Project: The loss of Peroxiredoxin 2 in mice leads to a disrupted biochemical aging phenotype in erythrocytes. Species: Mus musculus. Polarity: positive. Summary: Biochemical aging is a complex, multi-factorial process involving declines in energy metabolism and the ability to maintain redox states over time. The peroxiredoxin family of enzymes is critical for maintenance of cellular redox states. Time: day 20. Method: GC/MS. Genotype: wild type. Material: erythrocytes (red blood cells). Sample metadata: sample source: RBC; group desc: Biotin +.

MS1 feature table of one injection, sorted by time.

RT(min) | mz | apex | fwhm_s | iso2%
12.14 | 217.3 | 8.9e4 | 2 | 27
12.15 | 206.5 | 1.4e5 | 1 | -
12.15 | 315.1 | 1.1e5 | 2 | -
12.15 | 72.2 | 1.1e5 | 1 | -
12.15 | 149.1 | 8.2e4 | 3 | -
12.15 | 299.1 | 2.1e5 | 3 | 17
12.15 | 57.1 | 2.1e5 | 1 | -
12.15 | 116.2 | 1.8e5 | 2 | -
12.15 | 56.2 | 1.2e5 | 1 | -
12.15 | 340.2 | 1.1e5 | 2 | -
12.15 | 300.0 | 1.1e5 | 2 | 23
12.15 | 83.0 | 9.1e4 | 1 | -
12.15 | 70.2 | 8.2e4 | 2 | -
12.15 | 95.3 | 8.0e4 | 2 | -
12.15 | 215.3 | 7.9e4 | 1 | -
12.15 | 103.2 | 7.8e4 | 1 | -
12.15 | 81.1 | 7.8e4 | 1 | -
12.15 | 134.0 | 7.4e4 | 1 | -
12.15 | 187.1 | 6.9e4 | 1 | -
12.15 | 227.2 | 6.8e4 | 1 | -
12.15 | 58.0 | 6.4e4 | 2 | -
12.15 | 79.1 | 6.3e4 | 2 | -
12.15 | 61.1 | 5.9e4 | 1 | -
12.15 | 131.1 | 2.7e5 | 1 | -
12.15 | 133.1 | 1.8e5 | 2 | -
12.15 | 69.1 | 1.7e5 | 1 | -
12.15 | 71.2 | 1.4e5 | 1 | -
12.15 | 93.1 | 1.2e5 | 2 | -
12.15 | 130.2 | 1.1e5 | 1 | -
12.15 | 146.2 | 1.1e5 | 2 | -
12.15 | 75.9 | 9.5e4 | 2 | -
12.15 | 67.1 | 8.9e4 | 1 | -
12.15 | 201.2 | 8.0e4 | 1 | -
12.15 | 297.3 | 7.4e4 | 1 | -
12.15 | 59.1 | 7.2e4 | 1 | -
12.15 | 115.3 | 6.3e4 | 1 | -
12.16 | 145.3 | 2.1e5 | 2 | -
12.16 | 143.1 | 8.1e4 | 1 | -
12.16 | 144.3 | 6.8e4 | 1 | -
12.19 | 206.2 | 8.9e4 | 1 | -
12.19 | 191.0 | 8.2e4 | 6 | -
12.19 | 193.2 | 7.6e4 | 2 | -
12.20 | 132.5 | 6.9e4 | 1 | -
12.20 | 95.1 | 8.1e4 | 2 | -
12.20 | 281.1 | 1.1e5 | 5 | -
12.20 | 149.1 | 6.6e4 | 2 | -
12.21 | 72.3 | 1.0e5 | 1 | -
12.21 | 128.8 | 6.9e4 | 2 | -
12.22 | 146.6 | 1.4e5 | 3 | -
12.22 | 217.2 | 8.1e4 | 2 | -
12.23 | 129.1 | 9.1e4 | 2 | -
12.23 | 204.3 | 8.5e4 | 2 | -
12.23 | 298.6 | 7.6e4 | 2 | -
12.26 | 209.2 | 9.8e4 | 2 | -
12.27 | 193.1 | 6.2e4 | 1 | -
12.30 | 72.6 | 2.1e5 | 3 | -
12.31 | 93.0 | 1.2e5 | 1 | -
12.32 | 211.2 | 7.7e4 | 1 | -
12.32 | 96.2 | 9.4e4 | 1 | -
12.32 | 132.3 | 6.2e4 | 3 | -
12.33 | 132.8 | 5.9e4 | 1 | -
12.34 | 146.4 | 8.4e4 | 3 | -
12.34 | 55.1 | 7.3e4 | 2 | -
12.36 | 204.3 | 1.2e5 | 1 | -
12.36 | 133.1 | 7.6e4 | 1 | -
12.36 | 205.3 | 7.2e4 | 2 | -
12.37 | 206.6 | 1.6e5 | 1 | -
12.37 | 72.2 | 6.2e4 | 2 | -
12.39 | 299.1 | 1.6e5 | 2 | -
12.39 | 191.1 | 1.0e5 | 1 | -
12.39 | 341.2 | 7.3e4 | 1 | -
12.40 | 148.9 | 6.2e4 | 1 | -
12.40 | 282.3 | 6.1e4 | 1 | -
12.41 | 78.1 | 1.9e5 | 1 | -
12.41 | 303.2 | 1.2e5 | 2 | -
12.41 | 119.2 | 1.0e5 | 1 | -
12.41 | 89.9 | 9.4e4 | 1 | -
12.41 | 70.1 | 6.5e4 | 2 | -
12.41 | 132.3 | 6.0e4 | 2 | -
12.41 | 90.2 | 2.4e5 | 2 | -
12.41 | 71.1 | 2.4e5 | 1 | -
12.41 | 104.0 | 2.1e5 | 1 | -
12.41 | 301.3 | 1.4e5 | 1 | -
12.41 | 77.0 | 1.4e5 | 2 | -
12.41 | 69.2 | 1.2e5 | 1 | -
12.41 | 117.0 | 1.2e5 | 2 | -
12.41 | 65.1 | 1.1e5 | 1 | -
12.41 | 134.2 | 1.1e5 | 2 | -
12.41 | 56.1 | 1.0e5 | 1 | -
12.41 | 83.1 | 8.1e4 | 1 | -
12.41 | 106.1 | 8.1e4 | 1 | -
12.41 | 131.1 | 7.0e4 | 2 | -
12.41 | 54.1 | 7.0e4 | 1 | -
12.41 | 206.1 | 6.9e4 | 3 | -
12.41 | 89.1 | 6.5e4 | 1 | -
12.41 | 146.2 | 6.4e4 | 2 | -
12.41 | 78.8 | 9.2e4 | 1 | -
12.41 | 300.5 | 8.8e4 | 2 | -
12.41 | 97.1 | 6.2e4 | 2 | -
12.42 | 95.2 | 6.6e4 | 1 | -
